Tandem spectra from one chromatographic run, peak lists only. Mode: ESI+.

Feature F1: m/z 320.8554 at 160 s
strong (>30%): 206.090
medium (5-30%): 129.097 156.072 163.078 164.078 165.018 168.104 186.120 199.051 203.107 206.127 207.100 226.149 249.138

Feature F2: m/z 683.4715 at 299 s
strong (>30%): 353.230 354.231
medium (5-30%): 187.046 247.085 286.142 293.049 307.830 343.025 360.891 411.161 430.918 449.119 566.204 567.363

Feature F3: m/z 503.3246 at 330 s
strong (>30%): 244.169 260.163
medium (5-30%): 67.961 100.070 184.065 202.118 206.996 219.135 244.217 245.172 261.170 262.166 355.196 409.173

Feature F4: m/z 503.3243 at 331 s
strong (>30%): 244.169 260.161
medium (5-30%): 118.110 138.884 144.092 174.203 245.168 257.102 260.213 261.162 262.169 262.936 336.087 395.243

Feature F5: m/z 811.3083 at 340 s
strong (>30%): 425.136
medium (5-30%): 146.164 156.045 208.000 312.040 323.010 381.132 408.979 409.155 422.889 426.137 435.046 478.844 524.756

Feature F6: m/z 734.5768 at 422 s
strong (>30%): 184.071
medium (5-30%): 104.114 113.132 120.960 251.239 293.261 311.258 312.968 328.936 341.199 367.351 547.461 549.490 592.548

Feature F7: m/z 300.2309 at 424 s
strong (>30%): 159.065 172.073 300.232
medium (5-30%): 130.062 160.071 184.073 185.082 186.087 214.127 298.215
weak (<5%): 118.065 168.079 200.105 256.162

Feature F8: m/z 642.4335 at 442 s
strong (>30%): 301.140 364.281
medium (5-30%): 264.266 302.146 365.141 365.282 527.281 640.414
weak (<5%): 90.062 175.093 177.117 221.134 303.149 526.293

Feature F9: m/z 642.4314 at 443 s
strong (>30%): 301.138 364.281
medium (5-30%): 89.055 177.111 290.096 319.233 350.264 365.286 367.289 459.279 466.239 487.265 526.282 546.358

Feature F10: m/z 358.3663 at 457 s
strong (>30%): 358.366
medium (5-30%): 79.051 88.073 89.080 104.067 135.119 153.069 184.070 264.270 268.148 295.932 297.144 340.295 340.354

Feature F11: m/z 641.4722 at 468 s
strong (>30%): 343.221
medium (5-30%): 95.079 119.079 124.078 133.083 299.255 321.240 321.704 322.240 344.222 344.259 345.244 346.244
weak (<5%): 287.209

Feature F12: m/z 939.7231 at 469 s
strong (>30%): 343.221
medium (5-30%): 89.056 132.100 184.076 321.240 339.295 341.749 343.312 344.223 605.547 613.336 642.479 725.553 773.602

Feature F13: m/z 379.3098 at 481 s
strong (>30%): 379.311
medium (5-30%): 85.063 91.052 121.073 131.037 169.085 182.083 182.114 184.143 185.072 195.090 195.110 243.210 377.180

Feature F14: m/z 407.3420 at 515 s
strong (>30%): 407.341
medium (5-30%): 182.083 184.071 195.093 264.268
weak (<5%): 81.066 124.996 185.078 196.097 223.141 257.099 265.272 286.081 384.306

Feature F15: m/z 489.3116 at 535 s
strong (>30%): 489.313
medium (5-30%): 99.021 121.108 133.082 182.045 184.043 184.075 184.996 196.170 250.254 265.161 296.298 422.321 487.379

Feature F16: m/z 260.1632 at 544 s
strong (>30%): 147.066 175.062 260.160
medium (5-30%): 106.060 121.052 146.059 158.053 161.041 175.088 176.068 188.069 189.075 201.118 227.125

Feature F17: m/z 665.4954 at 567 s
strong (>30%): 264.268 523.472 524.481 665.496
medium (5-30%): 98.101 129.101 252.267 282.277 297.178 299.254 353.226 409.260 552.322 663.481

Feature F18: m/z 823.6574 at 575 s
strong (>30%): 184.072 423.323
medium (5-30%): 86.093 134.996 155.172 164.007 185.077 231.212 264.275 302.697 305.977 424.327 573.492 764.482

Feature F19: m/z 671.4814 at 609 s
strong (>30%): 671.482
medium (5-30%): 146.979 177.090 269.138 276.196 277.342 278.218 311.258 333.197 335.225 339.285 489.331 503.258 669.466

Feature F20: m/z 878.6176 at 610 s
strong (>30%): 184.073 283.996 305.979 518.494 521.449 536.502 537.501 860.608
medium (5-30%): 236.135 257.201 264.265 266.260 576.501 862.445

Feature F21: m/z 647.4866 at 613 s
strong (>30%): 184.071 647.485
medium (5-30%): 81.066 86.091 123.119 244.156 262.242 262.261 313.276 317.213 391.238 633.606 645.248 645.460

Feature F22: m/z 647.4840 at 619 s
strong (>30%): 184.072 264.268 645.468 647.486
medium (5-30%): 110.110 111.114 207.207 283.277 331.272 333.206 401.397 644.484 644.598 645.546

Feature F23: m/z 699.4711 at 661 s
strong (>30%): 184.071
medium (5-30%): 133.079 165.112 188.099 264.267 520.506 521.504 605.553 641.515 682.554 683.570 697.483 697.542 697.590

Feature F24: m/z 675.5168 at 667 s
strong (>30%): 673.503 675.520
medium (5-30%): 80.943 86.095 109.095 243.241 293.200 302.172 320.272 378.267 487.260 547.396 658.521 673.555

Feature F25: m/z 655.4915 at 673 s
strong (>30%): 655.488
medium (5-30%): 105.065 112.073 119.079 149.150 177.103 179.143 189.041 312.321 319.219 325.307 339.291 589.537 595.342

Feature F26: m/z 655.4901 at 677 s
strong (>30%): 655.488
medium (5-30%): 95.085 117.979 122.102 173.155 263.204 278.218 282.278 317.255 352.258 417.360 520.367 589.474 620.441

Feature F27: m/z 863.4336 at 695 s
strong (>30%): 119.082 863.432
medium (5-30%): 130.058 184.083 185.088 195.994 221.078 285.026 295.122 401.181 428.256 429.243 577.522 626.510

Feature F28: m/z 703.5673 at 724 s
strong (>30%): 184.071
medium (5-30%): 145.080 285.244 310.304 335.220 340.305 369.353 458.868 551.326 558.312 633.730 645.363 646.371 701.666

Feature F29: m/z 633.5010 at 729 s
strong (>30%): 631.485 633.503
medium (5-30%): 175.907 277.212 283.173 283.265 293.212 315.335 319.218 376.273 417.249 455.421 630.561 631.409

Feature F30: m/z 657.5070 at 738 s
strong (>30%): 657.506
medium (5-30%): 120.964 121.065 185.126 210.050 226.958 229.056 247.188 261.163 317.205 373.225 385.258 474.414 655.615

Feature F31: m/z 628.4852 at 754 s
strong (>30%): 560.505 561.505
medium (5-30%): 90.978 151.145 179.176 213.011 293.111 313.272 339.284 345.241 353.692 355.299 422.394 562.504

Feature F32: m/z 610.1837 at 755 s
strong (>30%): 149.043 207.026 239.093 266.995 285.008 300.064 355.067 400.989
medium (5-30%): 147.064 268.001 281.053 283.264 356.072 415.038

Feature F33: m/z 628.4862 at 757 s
strong (>30%): 560.499 561.501
medium (5-30%): 313.271 333.003 337.281 438.215 560.574 562.504 575.569
weak (<5%): 139.078 161.134 246.148 428.931 549.330

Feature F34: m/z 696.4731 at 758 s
strong (>30%): 560.498
medium (5-30%): 97.096 117.063 161.149 200.118 247.247 265.281 328.863 403.937 561.500 562.510 639.490 694.501 694.570

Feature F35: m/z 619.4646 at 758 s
strong (>30%): 560.500 561.506
medium (5-30%): 80.949 113.069 151.076 209.120 226.960 305.084 336.291 378.358 409.228 562.493 616.572 617.583

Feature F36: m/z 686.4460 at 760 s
strong (>30%): 560.502
medium (5-30%): 141.121 151.086 156.139 161.112 186.028 285.040 307.165 336.416 412.388 521.515 560.750 561.504 684.569

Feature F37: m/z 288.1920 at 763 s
strong (>30%): 288.192
medium (5-30%): 124.080 125.090 127.004 146.070 147.065 161.015 166.099 171.096 174.045 175.060 186.049 194.089 207.132

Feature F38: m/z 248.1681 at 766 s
strong (>30%): 124.084
medium (5-30%): 80.042 91.026 92.057 95.060 107.063 108.076 116.046 122.058 125.088 137.109 148.087 149.068 209.098

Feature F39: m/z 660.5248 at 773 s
strong (>30%): 495.263 521.448 551.334 607.395 660.520
medium (5-30%): 99.041 261.212 264.264 319.220 320.214 346.917 361.319 592.491 644.598

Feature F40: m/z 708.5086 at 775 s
strong (>30%): 551.326 607.390 608.397 663.457 664.453
medium (5-30%): 120.969 133.086 186.074 264.263 495.269 496.261 552.327 639.495 706.432

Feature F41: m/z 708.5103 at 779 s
strong (>30%): 495.264 551.329 552.334 607.390 608.391 663.452 664.454
medium (5-30%): 184.072 439.204 496.267 552.388 553.335 609.398 665.455

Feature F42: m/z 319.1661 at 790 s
strong (>30%): 213.112 278.137 319.165
medium (5-30%): 135.138 169.081 170.075 192.096 217.122 223.100 228.149 237.115 238.114 256.004 261.108

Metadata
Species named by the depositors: Homo sapiens
Instrument: maXis
Preparation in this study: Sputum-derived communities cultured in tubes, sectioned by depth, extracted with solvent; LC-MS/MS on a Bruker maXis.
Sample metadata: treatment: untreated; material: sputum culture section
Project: 3D WinCF Tubes
